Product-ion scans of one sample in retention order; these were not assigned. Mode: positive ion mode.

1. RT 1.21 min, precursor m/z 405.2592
387.1890 / 100.0
388.2716 / 87.9
342.2939 / 34.1
370.3668 / 33.7
360.3360 / 24.6
306.8712 / 17.9
97.1300 / 17.2
273.2121 / 16.5
153.1786 / 15.8
346.2380 / 14.2
285.1711 / 13.5
321.0443 / 13.5
357.8781 / 12.7
326.0851 / 12.6
300.8858 / 12.3
394.1888 / 11.2
271.2104 / 10.9
317.3107 / 10.9

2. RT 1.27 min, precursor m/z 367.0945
309.0096 / 100.0
340.0536 / 38.4
349.2507 / 25.0
331.3662 / 10.2
350.3488 / 6.9
123.1022 / 5.2
307.1449 / 4.9
237.2811 / 3.0
292.9492 / 2.8
124.0882 / 2.7
179.1767 / 2.5
268.9604 / 2.1

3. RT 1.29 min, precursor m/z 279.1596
205.0416 / 100.0
149.0099 / 21.5
261.0870 / 18.1
203.1722 / 2.1
137.1325 / 2.1

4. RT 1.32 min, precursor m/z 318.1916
301.0983 / 100.0
157.0859 / 19.5
112.9859 / 14.6
97.0881 / 14.5
99.1059 / 14.2
283.1695 / 12.6
141.1156 / 10.8
109.1452 / 10.8
169.1931 / 10.3
123.1134 / 8.6
115.0717 / 8.0
273.0923 / 7.5
300.2402 / 6.2
111.0483 / 5.6
255.2466 / 5.5
127.1399 / 5.2
95.0616 / 5.0
243.2191 / 4.8

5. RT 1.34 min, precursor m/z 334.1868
317.2267 / 100.0
299.2421 / 42.3
101.1012 / 36.4
289.2650 / 35.8
131.1132 / 21.3
157.1441 / 21.0
115.1214 / 20.9
109.1352 / 20.8
171.1410 / 18.8
99.0726 / 17.1
169.1761 / 15.6
316.3711 / 14.6
123.1630 / 14.3
167.0558 / 14.1
149.1887 / 12.0
165.1750 / 10.8
290.2102 / 10.7
156.2050 / 10.7

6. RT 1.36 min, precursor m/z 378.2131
361.1753 / 100.0
287.2686 / 40.2
319.1122 / 24.0
203.1809 / 17.2
97.1167 / 15.1
335.0485 / 15.1
333.1510 / 14.6
316.9601 / 14.2
98.9513 / 13.5
321.8441 / 12.7
115.1325 / 11.1
337.8125 / 10.8
362.2304 / 10.5
305.3021 / 10.3
101.0127 / 9.4
295.2890 / 8.3
275.3301 / 7.9
344.2677 / 7.9

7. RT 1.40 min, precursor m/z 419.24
401.1986 / 100.0
402.3143 / 82.2
265.2541 / 66.6
384.0543 / 44.0
359.1729 / 37.9
374.4288 / 30.7
271.1002 / 21.7
113.0743 / 21.5
373.0217 / 20.4
356.2213 / 16.6
275.3251 / 16.4
291.1644 / 15.7
403.2691 / 14.9
289.3119 / 14.3
216.1431 / 13.7
360.9381 / 13.1
170.1567 / 13.0
313.1252 / 13.0

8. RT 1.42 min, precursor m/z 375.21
358.3685 / 100.0
357.2126 / 77.1
277.1187 / 48.6
97.0974 / 27.0
263.3292 / 25.1
340.3875 / 24.7
235.1489 / 22.7
311.6954 / 22.0
314.9484 / 21.5
244.1281 / 19.2
148.8676 / 17.1
330.2881 / 16.2
197.1005 / 15.4
293.2107 / 15.2
347.2293 / 14.8
270.2148 / 13.1
317.1754 / 11.8
334.9214 / 11.7

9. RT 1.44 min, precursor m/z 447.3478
141.0727 / 100.0
289.1671 / 85.1
307.2347 / 37.5
99.0817 / 27.1
431.0540 / 22.0
429.3281 / 15.4
430.2234 / 14.0
149.0604 / 13.5
335.2039 / 7.0
412.3178 / 6.0
293.3049 / 4.1
402.4496 / 3.9
384.3074 / 3.9
349.2402 / 3.7
197.1183 / 3.5
387.1760 / 3.5
365.1965 / 3.4
419.1624 / 3.4

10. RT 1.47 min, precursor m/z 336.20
318.2223 / 100.0
319.1548 / 60.8
285.1039 / 15.0
160.0701 / 12.2
276.0608 / 11.7
125.1205 / 11.1
248.1768 / 9.5
278.2850 / 8.9
151.9129 / 8.9
99.1342 / 8.8
292.1213 / 8.7
149.1598 / 8.5
167.9351 / 8.3
171.1561 / 7.7
164.0157 / 7.4
196.9015 / 6.3
101.1345 / 6.1
155.1104 / 6.1

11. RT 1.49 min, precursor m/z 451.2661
435.1875 / 100.0
353.8594 / 16.0
97.1059 / 15.2
157.0938 / 15.1
137.1159 / 14.4
434.2009 / 13.8
193.8437 / 13.3
393.1559 / 12.8
322.2414 / 12.5
183.1126 / 12.0
181.1861 / 11.6
371.3419 / 10.9
367.2550 / 10.9
417.3706 / 10.6
321.2636 / 10.1
410.3014 / 9.5
418.1041 / 9.2
422.2580 / 8.4

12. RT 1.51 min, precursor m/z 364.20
346.2184 / 100.0
347.1354 / 53.3
329.1079 / 46.4
251.2679 / 36.2
347.7601 / 33.9
301.2052 / 32.9
157.1680 / 31.2
113.1546 / 28.2
318.9939 / 25.8
101.0535 / 20.9
217.2181 / 20.8
123.1091 / 19.7
115.0630 / 17.1
99.1022 / 16.0
132.1189 / 15.9
237.2266 / 15.8
355.7352 / 15.3
342.6787 / 15.1

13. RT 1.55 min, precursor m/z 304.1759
287.0707 / 100.0
286.2532 / 26.8
269.2447 / 22.2
99.0017 / 18.1
263.0627 / 8.3
157.2008 / 7.7
174.0525 / 6.4
137.0695 / 6.3
115.0503 / 6.2
241.1010 / 5.9
259.1719 / 5.8
229.1923 / 5.7
153.1139 / 5.4
163.1026 / 5.2
79.1151 / 4.9
113.0525 / 4.9
202.1962 / 4.7
220.9188 / 4.6

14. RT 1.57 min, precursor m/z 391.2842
375.2165 / 100.0
374.2538 / 47.2
149.0044 / 45.5
279.1924 / 42.9
280.2221 / 37.4
97.1123 / 34.7
99.1074 / 25.0
150.0529 / 21.0
329.2119 / 20.7
333.0832 / 20.7
262.2467 / 19.2
356.1380 / 17.4
347.2738 / 16.3
305.0444 / 15.6
125.0264 / 14.9
294.9667 / 14.0
101.1096 / 13.6
341.2799 / 13.0

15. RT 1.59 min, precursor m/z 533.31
515.3381 / 100.0
266.2381 / 43.6
516.2780 / 36.7
498.1467 / 31.9
489.2342 / 30.4
485.3902 / 22.9
510.8323 / 20.0
506.6767 / 18.4
488.5938 / 17.3
293.0352 / 15.8
460.7935 / 15.7
214.2635 / 15.7
403.3416 / 14.9
473.4572 / 14.9
346.0110 / 14.6
524.9118 / 14.2
441.3951 / 14.1
115.0137 / 14.0

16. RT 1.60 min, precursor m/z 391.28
149.0237 / 100.0
167.0339 / 19.9
335.3242 / 5.5
261.0509 / 4.8
109.8907 / 4.7

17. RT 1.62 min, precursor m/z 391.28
149.0105 / 100.0
279.1101 / 88.5
373.1628 / 23.9
167.1109 / 15.3
261.1844 / 15.1
374.1651 / 12.9
234.9311 / 10.0
307.0724 / 6.9
344.0161 / 6.5
346.3068 / 6.4
237.1361 / 6.1
219.0466 / 5.9
328.1759 / 5.8
356.1360 / 5.6
317.2503 / 5.4
355.2605 / 5.1
345.2723 / 4.0
349.4284 / 3.4

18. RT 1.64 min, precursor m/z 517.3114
499.1458 / 100.0
419.1407 / 56.9
459.1309 / 36.3
500.4258 / 34.0
397.2276 / 32.0
472.1615 / 27.4
473.1353 / 21.8
443.2443 / 21.6
490.9874 / 18.6
385.1047 / 16.5
387.3388 / 16.3
480.8181 / 15.7
457.0445 / 14.9
440.2417 / 14.8
311.3776 / 14.4
373.0378 / 13.0
441.4374 / 12.7
461.3829 / 12.4

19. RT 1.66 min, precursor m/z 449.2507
433.3752 / 100.0
432.4439 / 69.1
415.2427 / 60.7
245.3082 / 34.0
123.1031 / 32.2
391.4095 / 31.3
157.0852 / 28.5
141.1754 / 27.8
352.1767 / 23.7
297.2714 / 22.7
320.2509 / 21.2
313.3190 / 18.2
99.0816 / 17.9
169.2133 / 17.6
235.2354 / 17.1
373.1919 / 16.1
265.1905 / 16.1
392.7552 / 14.6

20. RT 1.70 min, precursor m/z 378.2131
361.1216 / 100.0
99.1212 / 73.7
343.1819 / 53.1
360.0461 / 51.4
248.1692 / 48.0
315.1979 / 42.5
113.0923 / 41.1
115.0227 / 39.6
111.1037 / 36.6
85.0973 / 33.7
142.1831 / 33.6
141.1120 / 30.6
171.0458 / 26.9
157.1043 / 24.9
163.1041 / 22.7
139.1092 / 22.2
342.2756 / 21.3
226.8772 / 20.3

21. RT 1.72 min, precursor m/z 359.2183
341.2241 / 100.0
342.2828 / 49.0
255.0193 / 45.3
285.0588 / 41.0
296.8366 / 33.9
271.1468 / 31.2
123.0957 / 24.7
186.2169 / 17.7
224.1621 / 17.2
314.7783 / 17.1
244.1703 / 17.0
283.2035 / 14.1
343.0756 / 14.1
281.0514 / 13.6
227.0702 / 13.2
323.0126 / 12.1
313.2088 / 11.9
181.1778 / 11.4

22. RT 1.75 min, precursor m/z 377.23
359.0584 / 100.0
360.1300 / 68.3
279.0919 / 27.5
342.3054 / 25.9
332.9269 / 24.9
293.1034 / 24.1
349.2642 / 22.6
331.1826 / 20.3
316.9808 / 17.7
261.3272 / 14.5
369.2498 / 13.6
140.9525 / 12.9
139.1340 / 9.9
319.3089 / 9.0
355.3098 / 8.6
113.0319 / 7.9
314.3684 / 7.8
142.1701 / 7.6

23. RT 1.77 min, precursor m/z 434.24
417.2343 / 100.0
399.2826 / 56.8
416.2288 / 43.9
113.0987 / 31.0
371.3503 / 25.6
389.2765 / 24.3
111.0800 / 22.1
304.1611 / 20.6
215.0960 / 19.6
390.9756 / 19.3
374.0984 / 18.0
99.1229 / 15.3
377.4225 / 14.9
169.0486 / 13.5
359.1795 / 11.9
183.1826 / 11.6
182.1701 / 11.5
353.2336 / 11.3

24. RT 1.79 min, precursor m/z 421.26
403.2451 / 100.0
155.0820 / 40.7
323.0007 / 36.1
376.2924 / 35.0
404.3212 / 28.1
177.1819 / 19.9
293.0151 / 18.7
157.1519 / 16.7
216.2253 / 16.2
359.0931 / 15.5
309.0947 / 15.2
181.0661 / 14.6
267.2183 / 14.1
291.1972 / 13.2
367.4504 / 12.3
385.2642 / 12.0
243.2228 / 11.7
237.1064 / 11.4

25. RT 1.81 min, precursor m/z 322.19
304.2680 / 100.0
305.1584 / 76.6
287.1211 / 34.9
277.2137 / 34.8
221.2816 / 24.9
281.1293 / 23.5
209.1004 / 19.1
262.1536 / 18.9
286.1566 / 18.6
123.1664 / 18.5
101.1380 / 17.0
202.0281 / 16.6
235.2128 / 14.9
244.2119 / 14.3
278.1266 / 13.3
131.0144 / 11.6
220.1972 / 10.6
113.0458 / 9.9

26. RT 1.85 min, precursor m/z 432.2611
416.1799 / 100.0
415.1700 / 46.9
335.1007 / 22.0
387.2987 / 21.3
372.9401 / 18.8
141.0010 / 17.4
397.3822 / 16.6
293.2625 / 16.1
345.1806 / 14.0
289.2154 / 12.5
275.2447 / 12.4
410.8618 / 11.5
389.4187 / 11.3
401.2444 / 10.0
390.0420 / 9.3
297.0987 / 8.5
303.1476 / 8.4
313.3075 / 8.2

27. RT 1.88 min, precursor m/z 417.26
399.3036 / 100.0
400.2954 / 21.1
319.0460 / 18.2
381.2495 / 14.1
382.3720 / 13.6
372.2530 / 9.3
313.3410 / 8.7
359.0908 / 8.5
173.0669 / 8.5
363.2525 / 8.1
271.2789 / 7.3
356.9017 / 7.0
372.9690 / 6.9
291.2290 / 6.7
137.1018 / 6.6
297.1099 / 6.5
255.2187 / 6.5
376.9991 / 6.2

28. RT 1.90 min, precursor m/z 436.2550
419.3339 / 100.0
418.4529 / 58.3
401.2935 / 23.8
391.2881 / 23.1
123.1340 / 18.4
113.0940 / 18.1
339.2581 / 15.6
313.0190 / 11.3
362.3612 / 10.7
306.2180 / 10.5
263.1852 / 9.8
97.1220 / 9.5
171.1723 / 9.1
232.1385 / 9.0
383.3100 / 8.9
99.0626 / 8.8
316.3526 / 8.6
392.3669 / 8.5

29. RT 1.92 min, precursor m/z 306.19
289.2400 / 100.0
243.1268 / 38.1
271.2380 / 18.0
288.1617 / 16.7
261.1324 / 14.4
260.1831 / 14.0
183.1367 / 10.7
262.1456 / 10.5
229.2192 / 8.8
133.0702 / 8.8
153.1761 / 8.5
253.2252 / 7.9
101.1382 / 7.8
270.2934 / 7.4
206.1624 / 7.2
247.1527 / 7.1
278.3297 / 6.2
173.0206 / 6.2

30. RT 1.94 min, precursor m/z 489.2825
472.2537 / 100.0
471.1626 / 85.9
480.9742 / 73.0
445.0943 / 31.9
444.2909 / 31.1
391.0550 / 30.6
401.2958 / 30.1
454.2860 / 28.8
453.1999 / 27.2
229.2628 / 26.7
430.1813 / 24.2
316.1649 / 23.9
398.8532 / 23.3
407.2356 / 22.3
269.2820 / 21.1
428.8438 / 14.1
267.1838 / 13.0
158.1157 / 12.9

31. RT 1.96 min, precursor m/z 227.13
169.1349 / 100.0
209.1416 / 81.7
191.1644 / 58.3
167.0260 / 14.9
181.1225 / 13.5
149.0734 / 9.7
123.0612 / 6.2
163.1833 / 5.9
185.1017 / 5.5
109.1092 / 4.4
152.9711 / 4.3
199.2489 / 4.0
121.1622 / 3.7
140.9559 / 3.1
134.9884 / 3.0
111.1102 / 3.0
150.9390 / 2.8
112.1128 / 2.8

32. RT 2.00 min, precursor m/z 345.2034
329.2229 / 100.0
295.2380 / 21.7
123.0460 / 12.0
311.1688 / 11.8
328.3286 / 9.8
271.2987 / 9.0
310.2520 / 8.7
111.1425 / 5.7
165.0155 / 5.7
157.1478 / 5.2
239.1731 / 4.9
269.2160 / 4.9
300.2428 / 4.5
272.1237 / 4.4
139.0660 / 4.4
241.1720 / 4.2
187.1720 / 4.0
264.9994 / 3.7

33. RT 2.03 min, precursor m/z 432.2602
415.1736 / 100.0
414.1580 / 15.8
397.2780 / 12.0
369.3478 / 11.4
113.0702 / 10.5
167.1825 / 8.5
99.1340 / 8.2
109.0599 / 7.7
209.1966 / 6.9
387.2688 / 6.3
141.0581 / 5.7
302.1512 / 5.4
351.3110 / 5.1
125.1063 / 4.8
355.0682 / 4.7
341.2481 / 4.6
312.1559 / 4.4
404.4611 / 4.4

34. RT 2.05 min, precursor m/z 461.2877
443.1309 / 100.0
444.2801 / 49.0
155.1185 / 27.9
307.2183 / 23.5
416.0014 / 19.5
303.3033 / 19.4
398.4023 / 17.8
387.3041 / 16.6
373.2144 / 13.7
209.2591 / 13.0
363.1974 / 12.6
397.2626 / 12.4
255.2891 / 12.1
289.3144 / 11.9
279.1668 / 11.4
426.3621 / 11.4
341.1246 / 11.3
445.2832 / 10.8

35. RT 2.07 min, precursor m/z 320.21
303.1730 / 100.0
99.1146 / 23.6
157.1072 / 23.0
285.2318 / 21.6
115.1192 / 17.2
301.9879 / 17.0
278.2873 / 16.7
275.0997 / 16.5
257.1992 / 13.5
279.0828 / 13.5
101.0771 / 12.5
131.0502 / 11.6
245.1515 / 11.1
179.1416 / 11.0
260.1783 / 10.8
253.1902 / 10.5
169.2016 / 9.5
84.9769 / 9.2

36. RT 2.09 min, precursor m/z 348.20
331.1941 / 100.0
330.3509 / 59.8
285.0893 / 41.1
303.1220 / 31.1
313.1521 / 18.0
123.1016 / 16.6
304.1393 / 12.4
113.0958 / 11.5
312.1827 / 11.1
119.1255 / 9.7
257.1694 / 9.5
229.2008 / 8.9
297.1833 / 8.4
320.2318 / 7.9
115.1220 / 7.4
306.9669 / 7.0
305.3463 / 6.9
259.1553 / 5.9

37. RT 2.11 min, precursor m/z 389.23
372.2452 / 100.0
371.2099 / 64.3
291.2541 / 20.7
345.3333 / 14.4
326.2615 / 13.3
157.0660 / 13.0
143.0704 / 10.9
99.1366 / 10.6
233.2235 / 10.0
247.2647 / 9.6
354.1641 / 8.4
344.4225 / 8.2
242.9512 / 8.1
325.2097 / 7.6
226.1925 / 7.3
301.0363 / 7.1
205.2317 / 6.9
288.9272 / 5.1

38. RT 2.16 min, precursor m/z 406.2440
389.2533 / 100.0
276.2792 / 43.0
388.3914 / 27.0
343.2101 / 25.5
99.0842 / 20.8
371.2151 / 19.6
287.1493 / 14.1
332.1411 / 13.1
315.1908 / 11.9
121.1058 / 11.3
325.2145 / 10.6
323.1678 / 10.3
220.2641 / 10.3
157.1464 / 10.2
346.2310 / 9.2
361.0738 / 9.0
331.3619 / 8.7
259.1213 / 8.1

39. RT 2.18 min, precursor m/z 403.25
385.2139 / 100.0
386.3401 / 49.0
384.3673 / 19.6
305.0775 / 17.4
359.1071 / 17.0
367.4316 / 15.8
368.3628 / 15.0
283.1764 / 14.9
329.2252 / 14.0
315.3674 / 13.7
122.9516 / 11.0
346.2996 / 10.7
394.3054 / 10.1
366.3537 / 9.7
247.1333 / 9.6
358.2426 / 9.4
179.1780 / 8.7
271.2285 / 8.6

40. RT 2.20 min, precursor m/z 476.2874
459.5556 / 100.0
460.3001 / 73.6
419.3130 / 48.1
379.0060 / 32.8
417.1346 / 30.8
458.4775 / 27.5
441.5400 / 18.1
400.3914 / 12.7
255.3104 / 12.6
357.3967 / 12.5
329.1821 / 11.6
171.2208 / 11.6
347.3054 / 10.8
211.0875 / 10.6
223.1422 / 10.6
426.3712 / 10.5
403.2826 / 10.4
404.9774 / 10.3

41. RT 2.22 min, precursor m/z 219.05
201.2116 / 100.0
178.0426 / 90.4
141.1354 / 25.1
177.1267 / 19.8
179.0508 / 14.9
145.1804 / 13.1
202.1560 / 9.3
161.1929 / 8.5
125.1208 / 8.3
196.1722 / 8.0

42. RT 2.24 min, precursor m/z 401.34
383.2783 / 100.0
365.3693 / 39.6
281.2073 / 10.1
384.1734 / 9.3
355.3998 / 7.2
366.4211 / 5.8
285.2381 / 5.8
229.1064 / 5.8
217.1522 / 5.3
253.2363 / 5.2
213.0402 / 5.2
313.1415 / 4.7
357.0909 / 4.4
211.0627 / 4.4
323.2835 / 4.2
294.2146 / 4.2
303.0649 / 3.8
356.2542 / 3.4

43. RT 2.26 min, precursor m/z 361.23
344.2071 / 100.0
343.0585 / 73.9
301.0090 / 27.5
93.0711 / 22.5
274.8227 / 19.0
316.3935 / 18.1
209.0606 / 15.1
146.9814 / 15.0
218.0048 / 14.6
303.0803 / 14.1
263.2487 / 13.5
255.0630 / 13.1
298.1919 / 12.9
313.2152 / 11.7
261.2969 / 9.6
229.0663 / 7.8
101.1376 / 7.4
261.9989 / 6.2

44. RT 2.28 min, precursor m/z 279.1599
149.0237 / 100.0
279.1587 / 39.8
260.8621 / 18.3
180.9040 / 14.8
180.9335 / 13.2
275.3286 / 8.8
198.9113 / 8.6
227.8416 / 8.2
249.9373 / 7.0
227.0416 / 7.0
109.0096 / 6.8
97.1244 / 6.7
203.7728 / 6.5
100.0602 / 6.3

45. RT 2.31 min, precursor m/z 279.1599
205.0609 / 100.0
261.1490 / 23.6
149.0208 / 20.4
204.2474 / 4.4
125.0888 / 3.0
262.0961 / 2.7
181.1353 / 2.7
109.0898 / 2.6
203.1609 / 2.5

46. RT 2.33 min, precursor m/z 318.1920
301.1819 / 100.0
99.1388 / 20.5
157.0412 / 18.9
97.1360 / 13.6
283.1926 / 11.2
169.1433 / 9.7
127.1185 / 8.4
273.2906 / 7.0
255.2571 / 6.8
165.0559 / 6.4
243.1837 / 6.0
139.1098 / 5.5
171.2045 / 5.1
195.1450 / 4.8
183.1688 / 4.4
141.0770 / 4.1
111.1165 / 3.9
258.9244 / 3.9

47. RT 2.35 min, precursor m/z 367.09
309.0289 / 100.0
349.1962 / 36.5
340.1274 / 27.4
331.2753 / 8.2
307.2186 / 8.0
293.2873 / 4.2
267.0198 / 3.9
181.1794 / 3.2
123.0513 / 2.9
303.1713 / 2.6
121.0753 / 2.4
163.1632 / 2.1

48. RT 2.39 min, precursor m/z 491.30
473.2136 / 100.0
474.2478 / 44.9
483.3651 / 23.5
431.1316 / 23.2
243.1924 / 22.8
445.4812 / 21.1
456.2737 / 20.8
432.8783 / 19.5
433.8171 / 17.9
391.1599 / 16.4
237.1916 / 15.7
427.2747 / 15.2
361.2215 / 14.9
393.1723 / 14.9
341.3691 / 14.5
405.2436 / 14.1
463.1187 / 12.7
351.1214 / 12.3

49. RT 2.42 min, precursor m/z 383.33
365.1657 / 100.0
247.2938 / 17.4
271.2517 / 14.9
163.1817 / 14.5
295.2588 / 13.0
137.0955 / 12.7
365.8782 / 12.4
323.1873 / 11.4
337.2603 / 11.1
327.0863 / 10.6
338.9108 / 9.8
253.0179 / 9.7
347.1284 / 9.7
249.3012 / 7.0
179.1414 / 6.9
149.1974 / 6.6
319.2030 / 6.2
309.1930 / 5.9

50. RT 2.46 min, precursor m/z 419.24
401.2229 / 100.0
275.1368 / 60.4
402.2773 / 57.7
271.1328 / 30.0
358.9835 / 29.0
355.2127 / 26.3
356.2816 / 26.3
289.2084 / 23.5
410.3185 / 22.2
363.3451 / 21.2
246.0555 / 19.2
247.2982 / 18.6
261.0869 / 18.0
342.2676 / 16.9
113.0697 / 16.4
201.2466 / 16.1
403.2195 / 15.3
299.2868 / 14.9

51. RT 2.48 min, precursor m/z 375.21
357.1390 / 100.0
358.1529 / 74.0
277.0396 / 21.6
255.2712 / 20.2
157.0828 / 18.4
330.1814 / 17.3
163.0417 / 16.0
256.9557 / 14.6
316.0216 / 12.4
301.2450 / 11.7
265.0497 / 10.6
331.1231 / 9.5
270.3046 / 9.4
312.1806 / 8.7
333.1693 / 7.5
269.1718 / 7.4
115.1453 / 7.2
219.0029 / 7.1

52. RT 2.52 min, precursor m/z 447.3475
141.1846 / 100.0
289.1317 / 98.1
307.2701 / 38.6
431.1993 / 24.5
430.1824 / 22.6
429.1634 / 12.0
402.3685 / 8.1
349.2737 / 5.9
389.1476 / 5.4
329.2813 / 5.0
384.4073 / 4.3
403.1133 / 4.1
359.1685 / 4.0
149.1584 / 3.9
387.0311 / 3.3
224.0896 / 3.2
391.2789 / 3.0
411.3799 / 2.8

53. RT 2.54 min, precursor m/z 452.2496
435.2998 / 100.0
434.2498 / 77.7
354.6738 / 77.2
392.1277 / 36.2
443.8420 / 34.9
295.3291 / 32.7
436.0738 / 29.2
416.1969 / 28.3
417.2701 / 23.3
94.8769 / 22.7
389.3245 / 21.2
123.1090 / 17.8
109.0551 / 17.4
375.1992 / 17.0
422.6562 / 16.5
183.1263 / 16.3
157.1591 / 14.3
407.2896 / 14.2

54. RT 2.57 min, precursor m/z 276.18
259.1004 / 100.0
234.7750 / 56.0
258.0662 / 40.3
241.1790 / 34.4
252.8719 / 18.0
259.8107 / 12.8
213.2110 / 12.3
125.1188 / 11.1
131.0777 / 7.2
142.9839 / 6.4
223.2587 / 6.3
261.0217 / 5.9
220.1384 / 5.8
199.0222 / 5.0
196.1192 / 4.5
171.1821 / 4.0
158.0138 / 3.5
233.1629 / 3.0

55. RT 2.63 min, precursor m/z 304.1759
287.1679 / 100.0
286.2128 / 33.1
269.2702 / 21.7
97.1061 / 15.5
268.2364 / 12.1
98.9791 / 9.4
241.1057 / 9.1
113.0241 / 8.2
258.0999 / 7.8
259.1869 / 7.3
262.2060 / 5.5
175.1889 / 5.0
185.0794 / 4.9
157.0452 / 4.2
109.1132 / 4.1
213.1831 / 3.8
183.2342 / 3.8
250.2237 / 3.7

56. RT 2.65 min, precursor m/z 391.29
279.1310 / 100.0
149.0043 / 95.5
373.2546 / 27.1
167.0650 / 20.6
374.3798 / 15.6
315.8166 / 6.6
311.0420 / 6.3
270.8935 / 5.6
346.4170 / 5.6
278.1819 / 4.6
340.8509 / 4.6
300.0493 / 4.0
269.1700 / 3.2
260.2739 / 3.0
290.9273 / 2.7
295.1138 / 2.2
177.2099 / 2.1
238.9573 / 2.0

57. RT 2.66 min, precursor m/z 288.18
106.0863 / 100.0
227.2012 / 30.6
270.2430 / 5.8
97.0646 / 2.9
179.1478 / 2.0

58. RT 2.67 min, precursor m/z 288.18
271.1529 / 100.0
106.1000 / 75.3
270.1746 / 42.1
253.2369 / 24.3
227.1872 / 22.7
123.1222 / 18.3
243.2567 / 14.3
111.1096 / 8.7
225.2435 / 5.7
242.3017 / 5.4
252.1959 / 4.6
212.1695 / 4.1
146.0799 / 4.0
241.2080 / 3.3
168.9694 / 3.3
157.1688 / 3.2
151.0789 / 3.0
228.1871 / 2.9

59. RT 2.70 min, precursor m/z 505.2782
488.9975 / 100.0
497.7159 / 37.2
488.1983 / 17.2
498.4174 / 15.5
471.3554 / 12.1
215.1043 / 8.6
494.3792 / 5.2
412.9287 / 4.7
461.3005 / 4.2
462.3608 / 4.1
443.1287 / 3.8
448.3511 / 3.7
434.0676 / 3.6
165.1175 / 3.5
460.4924 / 3.0
425.2141 / 2.7
376.3757 / 2.7
445.3233 / 2.6

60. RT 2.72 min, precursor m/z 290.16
273.0976 / 100.0
272.1715 / 38.8
255.1480 / 21.5
227.0976 / 16.3
159.1201 / 9.1
213.0946 / 7.4
245.2330 / 7.4
244.2715 / 5.7
169.1017 / 3.2
262.3128 / 3.2
171.1816 / 3.0
187.1739 / 2.4
157.2073 / 2.3
111.1234 / 2.3
172.1242 / 2.2

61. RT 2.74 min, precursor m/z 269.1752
209.1542 / 100.0
165.1643 / 76.2
269.1755 / 56.5
163.1487 / 39.8
109.1013 / 37.6
251.1650 / 31.5
123.1171 / 29.2
153.0915 / 23.6
233.1544 / 23.1
205.1594 / 22.2
95.0855 / 20.7
139.0758 / 18.4
181.1592 / 17.3
151.1486 / 16.0
191.1437 / 13.4
181.0866 / 12.1
167.0707 / 11.7
207.1386 / 10.6

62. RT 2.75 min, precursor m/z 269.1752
251.1371 / 100.0
233.1463 / 33.4
205.1697 / 14.9
209.1351 / 12.7
223.1517 / 11.4
189.1595 / 7.7
207.2126 / 6.8
181.1214 / 4.9
151.1348 / 4.5
179.1439 / 4.1
195.1715 / 4.1
167.0972 / 3.7
165.1279 / 3.4
191.1040 / 3.2
177.1533 / 3.0
187.1357 / 2.8
163.1171 / 2.8
215.1387 / 2.3

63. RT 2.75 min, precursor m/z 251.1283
233.1180 / 100.0
205.1230 / 68.8
149.0601 / 42.6
241.9882 / 10.3

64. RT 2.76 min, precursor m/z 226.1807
180.1751 / 100.0
226.1809 / 88.6
163.1486 / 63.3
208.1702 / 56.5
198.1859 / 30.9
181.1591 / 27.4
95.0855 / 18.5
121.1014 / 17.6
173.1329 / 15.6
107.0856 / 15.6
97.1012 / 13.3
124.1123 / 9.9
209.1543 / 8.7
114.0916 / 8.2
138.1282 / 7.9
111.0806 / 7.6
93.0699 / 6.5
97.0648 / 6.1

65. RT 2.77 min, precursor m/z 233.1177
205.1231 / 100.0
149.0602 / 79.2
233.1181 / 44.2
121.0287 / 3.1

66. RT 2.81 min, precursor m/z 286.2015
269.1703 / 100.0
268.1764 / 50.0
240.1544 / 25.8
221.9961 / 6.1
230.0684 / 5.0
168.1414 / 4.8
239.1680 / 3.3
250.0741 / 3.3
226.1667 / 3.0
251.2106 / 2.8
241.2596 / 2.2
232.1353 / 2.1

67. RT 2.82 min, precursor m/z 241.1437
205.1228 / 100.0
177.1278 / 73.1
223.1335 / 63.5
139.0758 / 26.8
149.1329 / 21.9
195.1385 / 20.9
165.0914 / 19.8
125.0599 / 19.1
167.0707 / 17.2
135.1171 / 16.1
97.1011 / 16.1
241.1421 / 15.1
153.0548 / 15.0
159.1171 / 11.8
151.1485 / 11.7
121.1014 / 11.7
123.0804 / 11.0
153.0916 / 9.3

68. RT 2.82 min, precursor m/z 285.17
285.1701 / 100.0
239.1649 / 87.1
267.1598 / 49.0
151.1486 / 17.2
151.0758 / 16.5
197.0814 / 16.1
221.1544 / 15.8
183.0657 / 15.1
165.0915 / 13.4
137.0601 / 12.1
249.1492 / 10.8
211.1698 / 10.2
175.1487 / 8.3
169.0863 / 7.3
203.1437 / 7.3
155.0707 / 7.2
179.0709 / 6.3
223.1700 / 6.0

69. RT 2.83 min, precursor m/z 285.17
267.1703 / 100.0
239.1703 / 76.5
229.0899 / 18.8
221.1659 / 13.0
249.1252 / 7.5
183.1234 / 6.3
268.1862 / 6.2
197.2180 / 6.2
211.1228 / 4.4
151.1394 / 3.9
179.1199 / 3.3
231.1711 / 3.0
225.1872 / 2.9
155.0387 / 2.6
203.1698 / 2.5
207.2567 / 2.4
195.1624 / 2.3
185.2185 / 2.2

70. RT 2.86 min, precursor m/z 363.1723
251.0474 / 100.0
307.1101 / 94.6
363.1732 / 26.6

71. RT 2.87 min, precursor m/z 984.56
966.5142 / 100.0
949.5743 / 52.3
967.3297 / 27.0
509.4935 / 20.8
931.6071 / 18.2
783.2761 / 14.8
811.5281 / 13.2
940.7241 / 13.2
644.6445 / 12.0
896.6481 / 11.7
890.5961 / 11.4
791.4061 / 11.1
867.0388 / 11.0
435.2734 / 10.4
575.5281 / 10.1
742.7335 / 9.9
381.3212 / 9.7
928.7242 / 9.6

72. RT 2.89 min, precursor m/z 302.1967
285.2026 / 100.0
267.1090 / 15.0
102.0946 / 10.4
284.3121 / 8.2
239.1653 / 4.0
202.1952 / 2.9
97.1311 / 2.5

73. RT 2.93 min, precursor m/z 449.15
393.0872 / 100.0
337.0245 / 34.4
449.1500 / 23.2
260.9932 / 6.0
123.1165 / 2.3
155.0114 / 2.2

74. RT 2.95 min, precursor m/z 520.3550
475.2259 / 100.0
503.3065 / 44.2
419.2348 / 17.9
502.3299 / 8.6
485.2634 / 4.0
391.6955 / 2.6
464.1990 / 2.1

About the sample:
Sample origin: Homo sapiens
Acquired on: LTQ Orbitrap Velos
Study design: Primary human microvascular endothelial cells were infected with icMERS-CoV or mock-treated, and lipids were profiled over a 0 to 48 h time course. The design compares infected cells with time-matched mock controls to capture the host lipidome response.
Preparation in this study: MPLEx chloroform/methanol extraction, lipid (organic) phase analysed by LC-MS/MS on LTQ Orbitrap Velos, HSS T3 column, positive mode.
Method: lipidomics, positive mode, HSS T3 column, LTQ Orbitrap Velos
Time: 36 h
Extract: MPLEx chloroform phase (lipids)
Treatment: mock infection
Material: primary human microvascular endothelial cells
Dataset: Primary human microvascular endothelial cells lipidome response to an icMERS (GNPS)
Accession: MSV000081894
